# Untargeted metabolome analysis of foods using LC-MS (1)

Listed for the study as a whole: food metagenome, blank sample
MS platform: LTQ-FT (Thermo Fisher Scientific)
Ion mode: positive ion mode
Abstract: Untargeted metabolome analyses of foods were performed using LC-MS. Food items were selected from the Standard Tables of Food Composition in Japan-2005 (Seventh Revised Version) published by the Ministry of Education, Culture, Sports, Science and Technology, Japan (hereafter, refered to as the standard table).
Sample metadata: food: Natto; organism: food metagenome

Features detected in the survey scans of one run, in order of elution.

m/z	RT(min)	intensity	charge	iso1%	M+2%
683.418	48.87	5.4e5	-	-	-
1295.629	48.87	3.9e5	1	75	-
719.438	48.87	3.3e5	-	-	-
560.987	48.87	1.4e5	-	-	-
480.250	48.92	4.2e5	1	43	-
692.387	48.92	3.1e5	-	-	-
449.281	48.92	1.3e5	-	-	-
426.239	48.97	1.2e6	1	25	-
1312.123	48.97	1.1e6	1	41	-
471.354	48.97	8.0e5	1	29	-
656.818	48.97	7.5e5	2	40	-
616.203	48.97	4.6e5	1	26	-
963.918	48.97	1.9e5	-	-	-
920.423	48.97	1.9e5	-	-	-
579.138	48.97	1.6e5	-	-	-
1037.577	48.97	1.5e5	1	76	-
1320.639	48.97	1.5e5	-	-	-
909.298	48.97	1.3e5	-	-	-
917.000	48.97	1.3e5	-	-	-
672.409	49.01	5.0e5	1	38	-
562.360	49.01	2.0e5	-	-	-
929.505	49.01	1.5e5	-	-	-
909.101	49.01	1.4e5	-	-	-
489.140	49.06	6.4e5	1	27	-
634.379	49.06	2.0e5	-	-	-
388.224	49.13	7.2e5	1	25	-
651.313	49.13	7.1e5	1	28	-
558.273	49.13	2.7e5	1	37	-
1253.606	49.13	2.3e5	-	-	-
709.349	49.13	2.0e5	-	-	-
465.251	49.19	2.9e5	-	-	-
473.298	49.19	2.7e5	-	-	-
788.459	49.19	2.6e5	1	40	-
1254.638	49.19	1.7e5	-	-	-
847.983	49.19	1.3e5	-	-	-
869.463	49.19	1.3e5	-	-	-
1149.572	49.23	1.0e6	1	66	-
576.376	49.23	5.5e5	1	41	-
947.941	49.23	3.2e5	2	131	-
828.901	49.23	2.9e5	-	-	-
1110.587	49.23	2.5e5	-	-	-
1008.430	49.23	2.0e5	-	-	-
813.469	49.23	1.8e5	-	-	-
572.399	49.23	1.3e5	-	-	-
976.952	49.27	1.2e6	1	34	-
685.318	49.27	7.8e5	2	74	-
977.439	49.27	7.1e5	-	-	-
383.197	49.27	6.2e5	1	26	-
453.234	49.27	2.0e5	-	-	-
577.155	49.27	1.6e5	-	-	-
580.317	49.32	5.1e5	1	31	-
991.514	49.32	4.4e5	1	58	-
808.916	49.32	3.8e5	2	109	-
469.303	49.32	2.0e5	-	-	-
863.377	49.32	1.3e5	-	-	-
637.177	49.39	2.9e5	-	-	-
461.218	49.39	1.7e5	-	-	-
1144.594	49.39	1.6e5	-	-	-
925.481	49.39	1.5e5	-	-	-
815.299	49.39	1.4e5	-	-	-
806.410	49.43	9.1e5	1	55	-
523.292	49.43	6.6e5	1	35	-
1013.577	49.43	4.9e5	1	52	-
1369.633	49.43	3.3e5	1	77	-
964.439	49.43	2.2e5	-	-	-
392.218	49.43	1.9e5	-	-	-
531.261	49.43	1.7e5	-	-	-
705.464	49.43	1.3e5	-	-	-
809.935	49.48	2.3e5	-	-	-
435.128	49.48	2.0e5	-	-	-
512.274	49.48	1.5e5	-	-	-
491.323	49.53	1.1e6	1	31	-
510.293	49.53	4.6e5	1	32	-
428.312	49.53	4.2e5	1	31	-
1324.634	49.53	3.7e5	2	131	-
762.393	49.53	2.4e5	-	-	-
555.319	49.53	2.3e5	-	-	-
1295.632	49.59	1.2e6	1	62	30
959.523	49.59	6.9e5	1	63	-
556.408	49.59	5.0e5	-	-	-
685.430	49.59	3.8e5	1	42	-
831.469	49.59	3.3e5	2	99	-
964.823	49.59	3.0e5	-	-	-
873.417	49.59	2.8e5	-	-	-
610.417	49.59	2.1e5	-	-	-
648.818	49.59	1.8e5	-	-	-
522.272	49.59	1.5e5	-	-	-
774.439	49.59	1.3e5	-	-	-
965.407	49.66	4.7e5	-	-	-
591.341	49.66	1.9e5	-	-	-
800.335	49.66	1.9e5	2	88	-
641.459	49.66	1.8e5	-	-	-
706.394	49.66	1.6e5	-	-	-
810.441	49.66	1.4e5	-	-	-
703.405	49.72	4.5e5	-	-	-
793.382	49.72	4.1e5	-	-	-
612.014	49.72	2.4e5	3	150	-
1281.610	49.72	1.9e5	-	-	-
519.209	49.72	1.4e5	-	-	-
920.734	49.72	1.4e5	-	-	-
1124.121	49.72	1.3e5	-	-	-
675.747	49.72	1.3e5	-	-	-
454.234	49.79	4.6e5	-	-	-
588.379	49.79	3.2e5	1	43	-
963.801	49.79	3.1e5	3	165	-
1267.624	49.79	2.5e5	1	76	-
1105.547	49.79	2.5e5	-	-	-
843.086	49.79	2.5e5	-	-	-
434.181	49.79	2.5e5	-	-	-
381.133	49.79	2.1e5	-	-	-
356.218	49.79	2.0e5	-	-	-
1194.625	49.79	2.0e5	-	-	-
417.153	49.79	1.9e5	-	-	-
517.716	49.79	1.7e5	-	-	-
688.346	49.86	6.1e5	-	-	-
639.157	49.86	5.0e5	1	31	-
1238.621	49.86	2.2e5	-	-	-
1090.544	49.86	2.2e5	2	78	-
656.183	49.86	1.8e5	-	-	-
621.144	49.86	1.8e5	-	-	-
612.643	49.86	1.6e5	-	-	-
614.737	49.86	1.5e5	-	-	-
433.097	49.86	1.5e5	-	-	-
929.506	49.86	1.3e5	-	-	-
471.354	49.91	1.2e6	1	29	-
685.281	49.91	5.8e5	1	42	-
851.471	49.91	4.3e5	-	-	-
507.151	49.91	3.3e5	-	-	-
851.805	49.91	2.9e5	-	-	-
794.451	49.91	2.0e5	-	-	-
572.401	49.91	1.7e5	-	-	-
560.978	49.91	1.4e5	3	100	-
786.494	49.91	1.3e5	-	-	-
847.975	49.91	1.3e5	-	-	-
983.481	49.91	1.3e5	-	-	-
372.249	49.96	1.1e6	1	17	-
429.271	49.96	3.3e5	-	-	-
1091.563	50.01	1.2e6	1	58	-
945.508	50.01	7.5e5	1	51	18
627.444	50.01	6.6e5	1	33	-
1253.625	50.01	3.5e5	1	58	-
305.153	50.01	2.6e5	-	-	-
465.251	50.01	2.0e5	-	-	-
422.207	50.01	1.4e5	-	-	-
984.467	50.01	1.4e5	-	-	-
580.312	50.01	1.3e5	-	-	-
525.307	50.06	4.9e5	-	-	-
620.406	50.06	2.5e5	-	-	-
428.312	50.06	2.3e5	-	-	-
606.347	50.06	2.0e5	-	-	-
743.349	50.14	1.1e6	1	37	-
653.462	50.14	3.5e5	-	-	-
764.873	50.14	2.5e5	-	-	-
598.347	50.14	1.4e5	3	92	-
959.985	50.22	1.1e6	2	95	-
538.324	50.22	1.1e6	1	29	-
622.415	50.22	5.6e5	1	38	-
402.260	50.22	1.6e5	-	-	-
693.417	50.22	1.5e5	-	-	-
504.262	50.22	1.3e5	-	-	-
840.392	50.30	5.4e5	-	-	-
916.989	50.30	3.0e5	2	58	-
916.740	50.30	2.6e5	2	97	-
678.291	50.30	2.1e5	-	-	-
542.391	50.30	1.9e5	-	-	-
848.479	50.30	1.5e5	-	-	-
1149.573	50.36	1.2e6	1	59	-
1171.282	50.36	4.6e5	-	-	-
1141.269	50.36	2.7e5	-	-	-
913.955	50.36	2.5e5	1	67	-
915.394	50.36	1.9e5	-	-	-
1120.596	50.36	1.6e5	-	-	-
783.408	50.36	1.5e5	-	-	-
606.388	50.36	1.4e5	-	-	-
780.393	50.42	9.3e5	1	43	-
855.387	50.42	8.4e5	1	53	24
461.218	50.42	2.8e5	-	-	-
568.407	50.42	1.7e5	-	-	-
967.412	50.42	1.3e5	-	-	-
505.339	50.48	9.5e5	1	33	-
406.234	50.48	1.7e5	-	-	-
614.303	50.48	1.6e5	-	-	-
372.249	50.52	3.7e5	1	20	-
831.465	50.52	2.6e5	-	-	-
416.219	50.52	1.8e5	-	-	-
1244.638	50.57	2.2e5	2	95	-
1265.628	50.57	2.1e5	1	95	-
875.498	50.57	1.9e5	1	63	-
445.244	50.57	1.6e5	-	-	-
929.514	50.57	1.5e5	1	50	-
620.364	50.57	1.4e5	-	-	-
493.175	50.61	8.8e5	1	27	-
557.277	50.61	6.9e5	1	33	11
943.528	50.61	4.8e5	1	51	-
634.422	50.61	2.0e5	-	-	-
681.358	50.61	1.7e5	2	71	-
471.354	50.67	5.7e5	-	-	-
729.352	50.67	4.6e5	2	66	-
878.886	50.67	2.8e5	-	-	-
563.307	50.67	2.7e5	1	29	-
